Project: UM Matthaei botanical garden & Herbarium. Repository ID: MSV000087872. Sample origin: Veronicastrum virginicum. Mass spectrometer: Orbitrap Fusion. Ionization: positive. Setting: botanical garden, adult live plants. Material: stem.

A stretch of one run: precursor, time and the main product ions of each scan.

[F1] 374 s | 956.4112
Mass = 85.0289,111.0441,119.0492,127.0390,129.0545,137.0596,139.0387,147.0438,165.0544,183.0649,245.0809,273.0753,275.0909,293.1014,301.0702,309.0966,319.0793,447.1283
Int. = 0.037,0.040,0.025,0.021,0.046,0.023,0.033,0.042,0.139,0.027,0.060,0.349,0.023,0.022,1.000,0.053,0.030,0.151

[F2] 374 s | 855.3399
Mass = 60.9157,70.9808,188.1225,272.2017,334.8875,334.9216,365.1210,739.2025,746.3416,855.3400
Int. = 0.048,0.048,0.064,0.055,0.138,0.080,0.122,0.065,0.076,1.000

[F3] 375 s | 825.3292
Mass = 61.9209,91.8703,95.0107,185.0422,185.0570,201.0358,203.0521,257.0133,257.1152,365.1201,410.1327,429.8559,437.1769,535.6795,561.2260,585.1921,643.2781,693.1946,825.3290
Int. = 0.006,0.006,0.008,0.018,0.026,0.022,0.009,0.008,0.023,0.207,0.114,0.008,0.071,0.008,0.015,0.018,0.019,0.010,1.000

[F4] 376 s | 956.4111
Mass = 85.0289,147.0443,165.0539,218.2040,273.0756,301.0706,309.0986,447.1277
Int. = 0.050,0.090,0.109,0.047,0.371,1.000,0.058,0.177

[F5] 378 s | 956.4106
Mass = 85.0288,111.0440,119.0491,129.0547,137.0596,139.0391,147.0440,165.0545,245.0803,273.0752,301.0702,309.0964,319.0807,447.1282
Int. = 0.035,0.032,0.020,0.040,0.024,0.041,0.046,0.140,0.038,0.351,1.000,0.035,0.027,0.149

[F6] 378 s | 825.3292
Mass = 66.8914,147.8451,185.0423,185.0570,201.0366,217.1708,251.0838,365.1207,410.1324,437.1769,561.2276,825.3284
Int. = 0.015,0.016,0.027,0.022,0.036,0.017,0.018,0.148,0.124,0.074,0.037,1.000

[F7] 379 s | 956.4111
Mass = 83.0496,85.0288,111.0441,129.0543,137.0597,139.0394,147.0438,165.0546,183.0650,245.0809,257.0801,273.0753,301.0703,309.0968,447.1279
Int. = 0.033,0.059,0.023,0.050,0.030,0.038,0.048,0.133,0.027,0.063,0.032,0.392,1.000,0.027,0.167

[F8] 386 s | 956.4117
Mass = 79.9000,85.0285,115.8734,147.0443,165.0540,232.2718,245.0799,273.0749,296.8891,301.0704,447.1274,521.3920,565.9415,706.7769,925.5168,938.3909
Int. = 0.034,0.037,0.040,0.048,0.056,0.042,0.062,0.386,0.071,1.000,0.112,0.042,0.044,0.043,0.049,0.044

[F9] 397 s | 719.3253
Mass = 121.1008,123.0804,127.1117,147.1169,149.0957,175.1115,189.1273,317.2121,323.1988,369.2405,387.2531,395.2581,397.2342,405.2776,415.2475,423.2892,427.2285,447.2881,465.2982,483.3098,645.2658,645.3620,719.3231
Int. = 0.006,0.200,0.013,0.010,0.018,0.009,0.013,0.009,0.013,0.010,0.006,0.008,0.012,0.011,0.008,0.020,0.018,0.014,0.043,0.038,0.012,0.294,1.000

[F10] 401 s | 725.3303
Mass = 71.0500,82.9249,104.8812,130.0713,137.0596,151.0751,163.0752,179.1079,184.0737,253.0868,285.1116,297.1107,299.1277,431.5277,465.0292,578.1959,581.2138,596.2038,651.2577
Int. = 0.117,0.044,0.044,0.042,1.000,0.126,0.118,0.048,0.083,0.068,0.188,0.100,0.059,0.045,0.057,0.143,0.059,0.128,0.181

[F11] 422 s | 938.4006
Mass = 83.0495,85.0288,111.0444,127.0391,129.0545,147.0444,149.0598,163.0390,165.0548,177.0543,207.0653,245.0813,249.0766,257.0813,273.0749,275.0908,293.1011,301.0702,309.0955,447.1273,455.1530
Int. = 0.022,0.040,0.040,0.034,0.042,0.030,0.023,0.027,0.129,0.037,0.029,0.053,0.039,0.023,0.315,0.059,0.065,1.000,0.045,0.087,0.028

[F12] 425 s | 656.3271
Mass = 147.0439,163.0387,309.0967,323.9130
Int. = 0.266,1.000,0.422,0.084

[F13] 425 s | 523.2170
Mass = 104.1074,121.0285,184.0735,185.0760,267.0863,334.9154,334.9511,505.3584
Int. = 0.073,1.000,0.119,0.023,0.100,0.028,0.027,0.030

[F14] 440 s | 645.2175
Mass = 83.0493,90.0847,107.0855,111.0440,123.0804,123.1164,145.0284,149.0962,177.0544,285.0944,323.1111,333.0927,353.1915,389.8676,471.1237,481.2403,571.2157
Int. = 0.029,0.022,0.025,0.022,0.458,0.021,0.043,0.021,1.000,0.021,0.048,0.032,0.071,0.022,0.031,0.050,0.134

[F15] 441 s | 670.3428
Mass = 131.0484,147.0439,148.0471,160.0753,162.0538,163.0385,177.0545,233.1555,293.1009,323.1118,343.9766,386.3864,394.2185,412.8542,457.5544,642.2740
Int. = 0.056,1.000,0.037,0.089,0.187,0.030,0.709,0.035,0.396,0.314,0.042,0.038,0.116,0.042,0.038,0.046

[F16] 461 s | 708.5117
Mass = 57.0705,95.0859,109.1013,135.1169,184.0730,439.2035,495.2648,551.3278,607.3901,663.4523,708.5207
Int. = 0.028,0.026,0.021,0.021,0.178,0.146,0.942,1.000,0.960,0.654,0.059

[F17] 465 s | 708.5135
Mass = 57.0706,107.0858,184.0731,185.0767,186.0770,439.2025,495.2649,551.3275,607.3900,663.4521
Int. = 0.031,0.024,0.527,0.129,0.058,0.104,0.875,1.000,0.858,0.589

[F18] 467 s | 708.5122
Mass = 57.0707,109.1011,121.1014,147.0443,184.0731,185.0772,186.0777,439.2022,495.2652,551.3276,607.3901,634.2545,663.4526
Int. = 0.025,0.025,0.021,0.027,0.214,0.035,0.034,0.123,0.919,1.000,0.910,0.048,0.601

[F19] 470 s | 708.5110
Mass = 81.0704,184.0729,439.2024,495.2650,551.3275,607.3900,663.4520,708.5040
Int. = 0.026,0.102,0.125,0.939,1.000,0.899,0.574,0.039

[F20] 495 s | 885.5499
Mass = 547.2331,575.2236,579.2592,593.2786,606.2462,607.2540,825.4709,857.5564,885.5590
Int. = 0.687,0.021,0.089,0.022,0.219,1.000,0.020,0.126,0.657

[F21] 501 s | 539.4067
Mass = 521.3959,539.4060
Int. = 0.115,1.000

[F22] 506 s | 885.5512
Mass = 547.2330,579.2585,606.2463,607.2539,825.4501,857.5554,885.5609
Int. = 0.699,0.088,0.225,1.000,0.047,0.114,0.542
